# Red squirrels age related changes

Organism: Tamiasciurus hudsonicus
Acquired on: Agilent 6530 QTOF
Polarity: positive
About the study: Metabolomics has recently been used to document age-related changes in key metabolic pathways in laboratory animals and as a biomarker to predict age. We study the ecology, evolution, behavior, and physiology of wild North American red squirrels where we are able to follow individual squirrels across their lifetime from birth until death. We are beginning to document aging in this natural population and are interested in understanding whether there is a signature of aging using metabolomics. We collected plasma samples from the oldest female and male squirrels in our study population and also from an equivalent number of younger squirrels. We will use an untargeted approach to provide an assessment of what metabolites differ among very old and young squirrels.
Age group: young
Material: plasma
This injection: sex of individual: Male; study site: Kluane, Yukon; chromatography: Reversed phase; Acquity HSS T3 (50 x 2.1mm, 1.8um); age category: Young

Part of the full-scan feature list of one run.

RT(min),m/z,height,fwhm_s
23.93,576.466,1.1e4,3
23.93,622.482,4.8e3,5
23.93,558.377,4.7e3,3
23.93,694.948,3.4e3,3
23.94,752.521,2.0e4,3
23.94,285.182,1.1e4,3
23.94,421.754,9.4e3,4
23.94,633.335,5.7e3,3
23.94,314.681,4.3e3,4
23.94,792.550,4.2e3,3
23.96,764.520,1.8e4,4
23.96,674.952,6.1e3,2
23.96,613.247,4.4e3,9
23.96,811.530,4.3e3,7
23.96,390.749,3.9e3,5
23.96,683.944,3.8e3,3
23.97,500.315,7.6e3,7
23.97,337.166,5.1e3,9
23.98,784.560,6.7e3,6
23.99,808.007,3.2e3,5
23.99,715.574,3.2e3,5
24.00,808.515,1.4e4,5
24.00,738.510,5.6e3,4
24.01,803.034,2.1e4,2
24.01,418.741,1.6e4,7
24.01,502.331,9.1e3,6
24.01,419.741,8.7e3,8
24.01,801.028,6.8e3,5
24.01,417.741,4.8e3,7
24.01,335.153,4.4e3,4
24.01,285.135,3.2e3,4
24.02,615.262,5.6e3,6
24.02,864.509,5.2e3,7
24.02,882.481,4.9e3,7
24.02,702.545,3.8e3,4
24.03,826.545,1.3e4,4
24.03,870.523,4.9e3,4
24.03,860.498,4.6e3,4
24.03,921.484,3.5e3,8
24.04,182.969,5.1e3,8
24.04,174.958,3.3e3,5
24.05,876.552,1.0e4,3
24.05,909.546,4.2e3,5
24.05,791.032,3.7e3,5
24.06,787.531,5.7e3,7
24.06,476.314,5.0e3,5
24.06,794.558,4.7e3,9
24.07,761.034,9.2e3,3
24.07,814.539,5.6e3,8
24.07,759.554,4.3e3,7
24.07,752.545,4.1e3,5
24.07,770.540,4.0e3,3
24.07,770.021,3.8e3,5
24.07,764.043,3.4e3,5
24.07,771.025,3.3e3,4
24.07,372.269,7.1e3,5
24.07,814.534,5.6e3,5
24.07,749.035,4.9e3,5
24.08,792.551,1.5e4,6
24.08,401.764,7.5e3,5
24.08,776.576,7.3e3,4
24.08,399.762,4.3e3,5
24.08,379.253,3.8e3,5
24.08,758.024,3.4e3,6
24.09,722.545,2.2e4,4
24.09,380.251,1.2e4,5
24.09,798.513,8.5e3,4
24.09,728.554,4.7e3,5
24.09,733.033,3.8e3,4
24.10,400.764,1.5e4,5
24.10,731.532,8.9e3,3
24.10,381.248,5.9e3,4
24.10,397.263,3.2e3,6
24.11,786.039,5.3e3,4
24.12,434.761,7.6e3,4
24.13,403.754,6.5e3,3
24.13,774.042,5.8e3,4
24.13,783.028,3.5e3,3
24.13,526.333,3.3e3,4
24.15,825.543,1.1e4,3
24.15,502.332,8.2e3,4
24.15,431.749,7.0e3,3
24.15,834.529,6.0e3,2
24.15,361.168,5.0e3,4
24.15,432.748,3.8e3,4
24.15,615.264,3.6e3,4
24.15,430.749,3.4e3,3
24.16,706.550,5.8e3,2
24.16,810.560,4.9e3,3
24.17,766.538,1.5e4,3
24.17,800.537,7.0e3,3
24.24,740.534,7.3e3,4
24.25,775.527,9.2e3,4
24.25,797.525,6.2e3,4
24.25,785.010,4.5e3,3
24.26,406.741,8.7e3,5
24.26,407.738,4.8e3,5
24.26,751.570,4.8e3,4
24.26,419.251,3.5e3,5
24.26,591.263,3.4e3,5
24.26,800.534,3.3e3,6
24.27,791.542,6.4e3,5
24.27,792.038,5.8e3,4
24.27,127.957,3.8e3,7
24.27,716.558,3.5e3,3
24.27,143.959,2.0e4,8
24.27,184.985,1.7e4,5
24.27,788.536,1.4e4,4
24.27,168.982,1.2e4,8
24.27,794.567,1.2e4,5
24.27,856.583,1.1e4,8
24.27,502.330,7.9e3,5
24.27,145.955,7.3e3,5
24.27,99.969,7.1e3,8
24.27,141.960,5.6e3,9
24.27,816.551,5.3e3,3
24.27,337.164,4.8e3,5
24.27,615.263,4.2e3,5
24.27,173.961,3.6e3,5
24.28,84.960,1.3e4,5
24.28,754.540,7.2e3,4
24.28,140.995,5.8e3,5
24.28,878.563,3.3e3,4
24.29,766.571,1.4e4,4
24.29,419.749,1.0e4,8
24.29,728.565,7.2e3,4
24.29,793.554,5.0e3,8
24.30,801.540,1.4e4,5
24.30,810.536,7.4e3,3
24.30,811.027,6.5e3,9
24.30,727.572,6.0e3,4
24.30,420.748,5.6e3,8
24.30,786.578,4.8e3,9
24.30,418.748,3.5e3,10
24.30,335.155,3.2e3,8
24.32,504.346,3.7e3,6
24.34,813.541,9.5e3,5
24.34,822.527,4.6e3,3
24.34,741.533,3.3e3,5
24.35,422.762,1.5e4,4
24.35,816.550,4.2e3,9
24.35,825.536,3.9e3,3
24.36,814.548,6.7e3,6
24.36,764.526,5.2e3,4
24.36,835.576,5.0e3,3
24.36,435.769,4.4e3,3
24.37,478.330,7.6e3,5
24.37,795.564,3.9e3,6
24.37,815.042,4.4e3,7
24.37,361.167,4.1e3,4
24.38,811.564,5.4e3,4
24.50,833.587,1.1e4,6
24.50,777.541,8.9e3,4
24.50,787.029,3.9e3,4
24.50,716.524,3.5e3,3
24.51,398.762,1.7e4,4
24.51,804.552,1.5e4,4
24.51,478.329,6.3e3,5
24.51,754.572,6.2e3,4
24.51,790.545,4.1e3,3
24.51,591.264,3.3e3,4
24.51,407.748,3.2e3,4
24.52,802.551,7.5e3,4
24.52,814.566,5.0e3,5
24.52,812.038,3.6e3,5
24.53,423.770,1.6e4,3
24.53,820.583,8.9e3,4
24.53,827.556,6.6e3,3
24.53,361.169,3.4e3,3
24.53,837.046,3.3e3,4
24.54,773.588,5.1e3,6
24.55,768.585,1.2e4,4
24.55,815.559,5.5e3,6
24.55,730.573,4.3e3,4
24.56,746.571,1.6e4,4
24.56,766.544,7.4e3,5
24.56,824.546,3.7e3,5
24.62,744.558,3.3e3,3
24.62,803.555,1.4e4,6
24.62,504.346,8.3e3,9
24.62,790.571,8.2e3,12
24.62,812.550,7.6e3,6
24.62,805.056,3.7e3,7
24.63,858.598,1.2e4,7
24.63,430.381,1.1e4,4
24.63,337.168,5.4e3,7
24.63,420.756,4.7e3,5
24.63,617.278,4.5e3,9
24.64,431.387,1.8e4,5
24.64,143.959,1.7e4,4
24.64,99.969,6.3e3,4
24.64,842.567,5.5e3,3
24.64,429.374,4.1e3,3
24.65,184.986,1.3e4,4
24.65,84.960,1.3e4,4
24.65,753.588,1.2e4,4
24.65,168.982,1.2e4,4
24.65,145.955,7.2e3,4
24.65,141.959,5.3e3,4
24.65,140.995,5.2e3,4
